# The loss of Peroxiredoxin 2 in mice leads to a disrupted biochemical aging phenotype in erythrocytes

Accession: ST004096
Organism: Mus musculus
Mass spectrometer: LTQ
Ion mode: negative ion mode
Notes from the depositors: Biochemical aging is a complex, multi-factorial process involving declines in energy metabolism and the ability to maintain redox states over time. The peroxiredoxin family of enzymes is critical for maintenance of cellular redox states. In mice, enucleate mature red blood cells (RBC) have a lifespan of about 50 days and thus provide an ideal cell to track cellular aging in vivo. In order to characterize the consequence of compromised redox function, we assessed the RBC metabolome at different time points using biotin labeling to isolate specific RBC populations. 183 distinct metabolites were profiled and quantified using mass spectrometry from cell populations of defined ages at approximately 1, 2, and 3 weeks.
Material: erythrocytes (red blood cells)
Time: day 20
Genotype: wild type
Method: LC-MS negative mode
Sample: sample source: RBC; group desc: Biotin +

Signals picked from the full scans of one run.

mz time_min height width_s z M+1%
389.3 4.53 1.0e3 7 - -
508.3 4.53 9.6e2 3 - -
560.0 4.53 9.6e2 3 - -
457.2 4.54 6.8e3 3 1 34
329.5 4.54 2.4e3 5 - -
344.2 4.54 1.5e3 4 - -
612.9 4.54 1.0e3 9 - -
305.2 4.54 9.5e2 2 - -
524.3 4.55 1.9e3 5 - -
378.6 4.55 1.9e3 5 - -
370.3 4.55 1.5e3 5 - -
345.8 4.55 1.1e3 4 - -
393.6 4.55 1.0e3 4 - -
597.0 4.55 9.8e2 4 - -
242.4 4.56 3.2e3 8 - -
514.6 4.56 1.5e3 8 - -
386.5 4.56 1.4e3 11 - -
480.9 4.56 1.1e3 5 - -
501.4 4.56 1.0e3 5 - -
619.2 4.56 1.0e3 3 - -
532.4 4.56 9.4e2 5 - -
392.3 4.56 3.0e3 4 - -
578.0 4.56 2.2e3 6 1 49
484.6 4.56 1.7e3 12 - -
301.2 4.56 1.5e3 7 - -
434.5 4.56 1.5e3 11 - -
437.4 4.56 1.1e3 3 - -
402.2 4.56 1.1e3 3 - -
584.3 4.56 9.1e2 3 - -
455.4 4.56 8.9e2 12 - -
174.3 4.57 1.1e4 2 - -
546.3 4.57 2.5e3 5 - -
250.2 4.57 2.1e3 5 - -
456.6 4.57 1.8e3 5 - -
352.6 4.57 1.2e3 6 - -
110.2 4.57 1.1e3 7 - -
343.8 4.57 1.1e3 4 - -
425.4 4.57 1.0e3 3 - -
379.6 4.57 1.0e3 5 - -
552.5 4.57 1.0e3 2 - -
575.0 4.57 1.0e3 7 - -
467.9 4.57 9.8e2 3 - -
417.9 4.58 2.1e3 3 - -
396.4 4.58 1.9e3 7 - -
474.9 4.58 1.5e3 3 - -
240.2 4.58 1.4e3 5 - -
644.4 4.58 1.0e3 4 - -
427.6 4.58 1.0e3 6 - -
459.1 4.58 9.8e2 5 - -
443.9 4.58 9.4e2 6 - -
479.1 4.58 9.1e2 6 - -
299.2 4.59 3.1e3 4 - -
326.8 4.59 1.9e3 3 - -
325.1 4.59 1.5e3 17 - -
335.9 4.59 1.0e3 4 - -
491.3 4.59 9.3e2 4 - -
734.1 4.59 9.3e2 3 - -
311.2 4.60 4.9e3 3 - -
274.9 4.60 1.8e3 5 - -
344.8 4.60 1.6e3 9 - -
685.6 4.60 1.2e3 2 - -
375.2 4.60 1.1e3 2 - -
480.6 4.60 1.1e3 7 - -
492.0 4.60 1.1e3 9 - -
291.1 4.60 1.0e3 7 - -
628.9 4.60 1.0e3 5 - -
513.3 4.60 9.4e2 5 - -
239.1 4.60 3.7e3 3 - -
502.3 4.60 2.7e3 3 - -
673.1 4.60 2.1e3 3 1 36
407.8 4.60 2.1e3 4 - -
419.4 4.60 1.1e3 8 - -
606.7 4.60 1.1e3 6 - -
364.5 4.61 1.9e3 4 - -
476.3 4.61 1.8e3 11 - -
363.7 4.61 1.5e3 6 - -
365.4 4.61 1.4e3 7 - -
272.3 4.61 1.4e3 5 - -
341.0 4.61 1.4e3 10 - -
366.7 4.61 1.2e3 5 - -
409.1 4.61 1.1e3 2 - -
672.1 4.61 1.0e3 5 - -
590.2 4.61 1.0e3 5 - -
421.6 4.61 9.9e2 5 - -
601.3 4.61 9.3e2 3 - -
262.2 4.62 2.9e3 2 - -
371.0 4.62 2.2e3 1 - -
436.8 4.62 1.7e3 14 - -
300.3 4.62 1.3e3 3 - -
564.5 4.62 1.3e3 4 - -
582.5 4.62 1.2e3 3 - -
429.6 4.62 1.2e3 7 - -
539.6 4.62 1.2e3 4 - -
432.2 4.62 1.1e3 2 - -
397.4 4.62 1.1e3 3 - -
479.8 4.62 1.0e3 3 - -
555.1 4.62 1.0e3 3 - -
216.1 4.62 1.0e3 8 - -
471.6 4.62 9.1e2 6 - -
316.6 4.63 3.8e3 26 - -
489.7 4.63 1.7e3 5 - -
540.1 4.63 1.6e3 6 - -
433.3 4.63 1.4e3 3 - -
361.2 4.63 1.4e3 6 - -
412.6 4.63 1.4e3 3 - -
342.8 4.63 1.3e3 7 - -
380.5 4.63 1.2e3 2 - -
374.8 4.63 1.2e3 2 - -
483.7 4.63 1.1e3 4 - -
522.7 4.63 1.0e3 11 - -
488.3 4.63 1.0e3 3 - -
411.4 4.63 9.6e2 3 - -
542.8 4.63 9.5e2 2 - -
635.0 4.63 9.3e2 3 - -
598.4 4.63 9.0e2 4 - -
247.1 4.63 1.4e3 4 - -
447.3 4.63 1.3e3 3 - -
353.4 4.63 1.2e3 6 - -
406.5 4.63 1.1e3 5 - -
571.2 4.63 9.9e2 5 - -
503.8 4.63 9.4e2 7 - -
617.9 4.63 9.4e2 2 - -
548.4 4.63 9.1e2 2 - -
279.2 4.64 2.7e3 27 - -
246.1 4.64 2.4e3 4 - -
373.5 4.64 1.7e3 10 - -
327.4 4.64 1.6e3 11 - -
501.1 4.64 1.1e3 5 - -
511.5 4.64 9.7e2 4 - -
587.7 4.65 1.9e3 3 1 55
460.4 4.65 1.8e3 4 - -
585.7 4.65 1.5e3 3 - -
386.9 4.65 1.5e3 7 - -
390.9 4.65 1.1e3 4 - -
444.9 4.65 1.1e3 9 - -
321.4 4.65 1.1e3 11 - -
576.1 4.65 1.0e3 3 - -
536.3 4.65 9.8e2 4 - -
323.4 4.65 9.4e2 7 - -
376.9 4.66 6.1e3 2 1 39
398.9 4.66 2.4e3 3 - -
314.5 4.66 1.9e3 8 - -
586.4 4.66 1.9e3 4 - -
338.4 4.66 1.8e3 4 - -
588.1 4.66 1.7e3 4 1 62
609.0 4.66 1.5e3 3 - -
577.0 4.66 1.2e3 4 - -
388.8 4.66 1.2e3 6 - -
419.5 4.66 1.2e3 3 - -
350.9 4.66 1.1e3 4 - -
346.0 4.66 1.1e3 3 - -
723.9 4.66 1.0e3 3 - -
354.4 4.66 9.8e2 7 - -
565.4 4.66 9.2e2 6 - -
448.0 4.66 9.2e2 6 - -
265.5 4.66 2.5e3 5 - -
460.7 4.66 1.6e3 7 - -
617.6 4.66 1.3e3 3 - -
492.6 4.66 1.3e3 4 - -
450.2 4.66 1.3e3 2 - -
693.6 4.66 1.1e3 4 - -
567.2 4.66 1.1e3 4 - -
604.2 4.66 1.0e3 3 - -
398.0 4.66 1.0e3 3 - -
559.4 4.66 9.8e2 6 - -
470.1 4.66 9.6e2 4 - -
266.4 4.67 5.9e3 4 - -
328.6 4.67 2.6e3 7 - -
490.7 4.67 1.4e3 5 - -
483.4 4.67 1.1e3 5 - -
605.3 4.67 1.0e3 4 - -
482.4 4.67 1.0e3 5 - -
438.7 4.67 9.6e2 3 - -
416.7 4.68 1.7e3 9 - -
355.1 4.69 2.1e3 4 - -
309.2 4.69 1.8e3 12 - -
156.2 4.69 1.7e3 6 - -
461.7 4.69 1.7e3 3 - -
304.2 4.69 1.4e3 2 - -
610.3 4.69 1.2e3 3 - -
671.2 4.69 1.1e3 2 - -
457.6 4.69 1.0e3 7 - -
624.6 4.69 1.0e3 4 - -
589.7 4.69 1.0e3 3 - -
374.2 4.69 9.1e2 7 - -
288.9 4.69 6.1e3 2 1 18
408.6 4.69 2.2e3 8 - -
417.3 4.69 2.1e3 10 - -
501.7 4.69 2.1e3 8 - -
327.1 4.69 1.9e3 4 - -
627.2 4.69 1.8e3 3 - -
479.6 4.69 1.7e3 3 - -
443.7 4.69 1.6e3 4 - -
427.7 4.69 1.2e3 3 - -
442.8 4.69 1.2e3 3 - -
451.6 4.69 1.2e3 7 - -
468.6 4.69 1.2e3 2 - -
405.4 4.69 1.2e3 8 - -
402.9 4.69 1.2e3 6 - -
357.9 4.69 1.0e3 4 - -
